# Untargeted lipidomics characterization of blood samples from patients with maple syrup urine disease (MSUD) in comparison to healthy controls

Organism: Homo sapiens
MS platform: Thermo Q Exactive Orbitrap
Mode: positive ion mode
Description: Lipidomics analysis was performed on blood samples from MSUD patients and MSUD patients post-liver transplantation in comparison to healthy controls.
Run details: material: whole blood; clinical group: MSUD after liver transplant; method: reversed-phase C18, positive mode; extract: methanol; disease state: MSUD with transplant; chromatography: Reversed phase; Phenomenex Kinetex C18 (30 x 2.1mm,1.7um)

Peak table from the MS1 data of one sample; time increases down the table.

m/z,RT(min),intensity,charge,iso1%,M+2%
478.321,0.99,5.8e4,1,34,-
490.290,0.99,3.6e4,-,-,-
440.194,0.99,2.7e4,-,-,-
282.279,0.99,2.2e4,-,-,-
424.220,0.99,2.1e4,-,-,-
247.242,0.99,1.8e4,-,-,-
763.302,0.99,1.3e4,-,-,-
834.239,0.99,1.1e4,-,-,-
212.149,0.99,1.1e4,-,-,-
354.285,0.99,8.6e3,-,-,-
299.258,1.01,2.7e4,-,-,-
200.997,1.01,1.2e4,-,-,-
304.175,1.01,1.2e4,-,-,-
277.216,1.01,1.2e4,-,-,-
539.163,1.01,1.1e4,-,-,-
167.082,1.01,1.0e4,-,-,-
182.118,1.01,8.9e3,-,-,-
500.277,1.03,1.0e5,1,28,-
387.136,1.03,2.0e4,-,-,-
426.261,1.05,5.2e4,-,-,-
397.201,1.05,3.1e4,-,-,-
476.277,1.05,2.8e4,-,-,-
540.390,1.05,2.5e4,-,-,-
214.253,1.05,1.5e4,-,-,-
295.152,1.05,1.2e4,-,-,-
908.257,1.05,1.2e4,-,-,-
191.179,1.05,8.9e3,-,-,-
498.282,1.08,5.9e4,-,-,-
144.982,1.08,1.5e4,-,-,-
137.107,1.08,1.1e4,-,-,-
244.227,1.08,1.1e4,-,-,-
269.175,1.08,1.1e4,-,-,-
436.282,1.10,3.8e4,-,-,-
300.202,1.10,1.2e4,-,-,-
386.326,1.12,1.6e5,1,22,-
512.335,1.12,1.1e5,-,-,-
404.254,1.12,6.3e4,-,-,-
280.263,1.12,6.0e4,-,-,-
298.274,1.12,6.0e4,-,-,-
420.227,1.12,3.5e4,-,-,-
